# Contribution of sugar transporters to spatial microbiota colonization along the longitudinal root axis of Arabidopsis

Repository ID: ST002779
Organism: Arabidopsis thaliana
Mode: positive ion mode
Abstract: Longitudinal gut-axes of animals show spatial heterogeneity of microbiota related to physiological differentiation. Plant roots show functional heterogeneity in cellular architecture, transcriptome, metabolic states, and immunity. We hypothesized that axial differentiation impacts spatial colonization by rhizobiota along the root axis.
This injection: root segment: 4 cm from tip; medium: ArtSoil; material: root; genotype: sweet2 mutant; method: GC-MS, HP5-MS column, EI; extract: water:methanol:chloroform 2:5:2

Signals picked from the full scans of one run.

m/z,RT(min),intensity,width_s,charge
369.1,13.08,1.8e3,2,1
340.9,13.08,1.6e3,2,1
326.9,13.08,1.0e3,2,-
319.0,13.08,1.1e3,2,1
203.0,13.09,1.1e3,3,-
217.1,13.10,3.7e3,2,-
218.0,13.10,1.2e3,2,-
212.1,13.13,4.9e3,6,1
153.0,13.13,1.8e3,2,-
169.0,13.13,1.4e3,2,-
152.0,13.13,1.2e3,3,-
197.1,13.13,8.6e3,6,-
141.0,13.13,1.5e3,4,-
198.0,13.14,1.7e3,3,-
416.2,13.18,2.8e3,2,1
312.9,13.18,1.8e3,1,1
430.2,13.19,2.0e3,1,-
139.0,13.25,1.1e3,2,-
159.0,13.25,1.7e3,2,-
188.0,13.25,1.5e3,2,-
72.1,13.25,3.6e3,2,-
228.1,13.25,2.9e3,2,-
132.0,13.25,2.4e3,3,-
163.0,13.25,2.1e3,2,-
86.9,13.25,1.8e3,2,-
81.0,13.25,1.4e3,2,-
202.0,13.25,1.2e3,2,-
209.0,13.25,1.0e3,3,-
229.1,13.26,7.3e3,2,-
156.0,13.26,6.3e3,2,-
422.2,13.26,5.1e3,2,1
116.0,13.26,4.7e3,2,-
89.0,13.26,4.0e3,2,-
305.1,13.26,3.4e3,2,-
143.0,13.26,3.3e3,2,-
334.1,13.26,2.9e3,2,1
115.0,13.26,2.7e3,3,-
230.1,13.26,2.6e3,2,-
145.0,13.26,1.9e3,2,-
292.0,13.26,1.7e3,2,-
